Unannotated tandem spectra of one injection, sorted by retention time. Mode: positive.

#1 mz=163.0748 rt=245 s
#1 77.061 | 18
#2 105.032 | 22
#3 118.853 | 22
#4 121.069 | 16
#5 130.027 | 21
#6 144.000 | 16
#7 163.078 | 100

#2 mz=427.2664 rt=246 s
#1 135.080 | 12
#2 177.109 | 14
#3 213.789 | 12
#4 215.143 | 11
#5 221.140 | 12
#6 245.891 | 12
#7 372.804 | 13
#8 377.235 | 16
#9 425.247 | 22
#10 427.266 | 100

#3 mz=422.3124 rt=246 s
#1 95.088 | 60
#2 159.115 | 62
#3 212.129 | 59
#4 229.142 | 77
#5 241.151 | 65
#6 251.105 | 59
#7 269.177 | 86
#8 277.218 | 82
#9 378.276 | 69
#10 409.182 | 100

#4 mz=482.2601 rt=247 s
#1 133.089 | 56
#2 143.071 | 91
#3 156.090 | 56
#4 165.098 | 73
#5 187.097 | 73
#6 213.966 | 58
#7 217.107 | 56
#8 249.137 | 100
#9 285.130 | 63
#10 465.238 | 81

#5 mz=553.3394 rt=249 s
#1 102.064 | 100
#2 135.101 | 50
#3 155.101 | 48
#4 217.122 | 48
#5 221.148 | 57
#6 243.147 | 52
#7 317.706 | 56
#8 340.220 | 50
#9 431.222 | 52
#10 519.095 | 51

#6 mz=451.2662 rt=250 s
#1 151.109 | 38
#2 205.183 | 34
#3 209.111 | 36
#4 228.112 | 33
#5 239.092 | 33
#6 335.184 | 75
#7 346.090 | 33
#8 423.226 | 38
#9 442.005 | 35
#10 451.266 | 100

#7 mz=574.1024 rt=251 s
#1 89.059 | 98
#2 115.075 | 53
#3 146.095 | 59
#4 153.094 | 54
#5 177.111 | 83
#6 199.129 | 63
#7 221.136 | 59
#8 232.129 | 56
#9 243.146 | 52
#10 265.164 | 100

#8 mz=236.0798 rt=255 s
#1 123.044 | 45
#2 127.112 | 29
#3 149.007 | 54
#4 188.101 | 32
#5 200.199 | 42
#6 236.082 | 100

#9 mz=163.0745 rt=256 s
#1 84.960 | 30
#2 100.036 | 39
#3 105.033 | 38
#4 106.037 | 44
#5 107.046 | 36
#6 125.980 | 33
#7 126.969 | 44
#8 143.998 | 36
#9 163.077 | 100

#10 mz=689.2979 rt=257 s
#1 115.075 | 14
#2 117.086 | 14
#3 133.086 | 16
#4 232.129 | 14
#5 274.183 | 16
#6 357.185 | 14
#7 360.158 | 14
#8 370.198 | 17
#9 432.230 | 14
#10 689.296 | 100

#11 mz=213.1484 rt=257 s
#1 81.075 | 51
#2 83.023 | 67
#3 91.051 | 60
#4 132.093 | 61
#5 149.132 | 56
#6 177.092 | 54
#7 177.137 | 64
#8 185.104 | 68
#9 190.048 | 55
#10 195.137 | 100

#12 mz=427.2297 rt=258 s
#1 94.976 | 29
#2 125.090 | 28
#3 140.067 | 33
#4 151.077 | 32
#5 155.113 | 38
#6 240.127 | 31
#7 359.257 | 49
#8 425.215 | 44
#9 425.248 | 44
#10 427.227 | 100

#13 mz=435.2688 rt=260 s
#1 109.099 | 31
#2 125.094 | 38
#3 143.048 | 31
#4 181.045 | 27
#5 239.090 | 31
#6 357.172 | 32
#7 359.818 | 27
#8 400.272 | 33
#9 418.260 | 28
#10 435.271 | 100

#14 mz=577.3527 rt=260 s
#1 89.059 | 55
#2 133.086 | 100
#3 146.090 | 78
#4 164.104 | 91
#5 177.112 | 98
#6 188.106 | 57
#7 195.141 | 51
#8 213.792 | 50
#9 243.156 | 53
#10 316.694 | 52

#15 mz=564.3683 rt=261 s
#1 91.076 | 88
#2 151.109 | 87
#3 155.098 | 100
#4 197.148 | 72
#5 221.139 | 73
#6 316.711 | 80
#7 321.124 | 84
#8 384.138 | 70
#9 403.112 | 71
#10 561.348 | 79

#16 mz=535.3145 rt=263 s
#1 89.059 | 100
#2 133.087 | 75
#3 146.097 | 69
#4 155.101 | 67
#5 186.127 | 44
#6 325.782 | 39
#7 341.214 | 41
#8 350.709 | 37
#9 533.263 | 43
#10 535.318 | 82

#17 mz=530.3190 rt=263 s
#1 89.061 | 100
#2 125.094 | 59
#3 131.074 | 59
#4 133.084 | 89
#5 221.121 | 59
#6 243.173 | 62
#7 279.834 | 53
#8 320.882 | 65
#9 339.736 | 56
#10 358.413 | 62

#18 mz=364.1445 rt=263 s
#1 133.105 | 58
#2 135.145 | 89
#3 149.092 | 62
#4 193.088 | 94
#5 199.135 | 64
#6 202.111 | 60
#7 223.126 | 65
#8 292.196 | 100
#9 293.162 | 69
#10 333.695 | 71

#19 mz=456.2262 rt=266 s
#1 89.061 | 41
#2 140.067 | 46
#3 205.052 | 40
#4 239.127 | 100
#5 239.161 | 64
#6 240.125 | 71
#7 267.126 | 46
#8 379.183 | 44
#9 383.200 | 44
#10 456.223 | 61

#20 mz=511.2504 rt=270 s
#1 109.098 | 40
#2 133.084 | 50
#3 134.088 | 44
#4 149.097 | 38
#5 265.157 | 37
#6 323.147 | 38
#7 395.983 | 37
#8 493.312 | 37
#9 507.493 | 38
#10 511.253 | 100

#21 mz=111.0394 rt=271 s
#1 87.004 | 31
#2 87.930 | 42
#3 88.024 | 100
#4 91.025 | 39
#5 96.011 | 34
#6 97.032 | 66
#7 99.013 | 32
#8 100.979 | 27
#9 108.019 | 29
#10 111.038 | 38

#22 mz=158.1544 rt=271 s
#1 140.963 | 38
#2 158.155 | 100

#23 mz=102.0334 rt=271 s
#1 79.016 | 100
#2 84.958 | 71
#3 88.022 | 97
#4 97.025 | 64
#5 97.078 | 27

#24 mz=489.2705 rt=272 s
#1 123.083 | 61
#2 133.083 | 100
#3 137.060 | 58
#4 146.097 | 66
#5 149.019 | 59
#6 227.126 | 58
#7 242.173 | 54
#8 245.146 | 54
#9 249.162 | 53
#10 435.269 | 60

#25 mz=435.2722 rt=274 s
#1 209.163 | 58
#2 237.096 | 40
#3 259.132 | 40
#4 359.249 | 38
#5 398.297 | 51
#6 415.167 | 42
#7 419.244 | 42
#8 420.923 | 47
#9 428.156 | 45
#10 435.270 | 100

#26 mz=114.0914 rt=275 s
#1 102.896 | 15
#2 114.093 | 100

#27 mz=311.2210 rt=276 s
#1 104.069 | 93
#2 105.030 | 80
#3 105.073 | 100
#4 137.126 | 80
#5 141.020 | 62
#6 143.086 | 94
#7 209.175 | 74
#8 220.108 | 78
#9 262.065 | 74
#10 293.222 | 78

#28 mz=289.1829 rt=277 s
#1 122.106 | 51
#2 161.130 | 32
#3 171.106 | 45
#4 189.166 | 56
#5 192.914 | 32
#6 202.097 | 39
#7 231.092 | 37
#8 232.093 | 34
#9 270.208 | 32
#10 271.174 | 100

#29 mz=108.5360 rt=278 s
#1 98.512 | 100
#2 100.171 | 14
#3 108.536 | 44

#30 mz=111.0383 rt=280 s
#1 87.008 | 83
#2 88.027 | 100
#3 90.009 | 72
#4 93.035 | 76
#5 96.011 | 82
#6 99.013 | 94
#7 100.030 | 83
#8 106.016 | 92

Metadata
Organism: Homo sapiens
Instrument: maXis
Time: week 8.5
Method: C18 positive ESI, maXis Q-TOF
Treatment: personal products resumed
Material: skin swab, Face
Clinical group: healthy
Project: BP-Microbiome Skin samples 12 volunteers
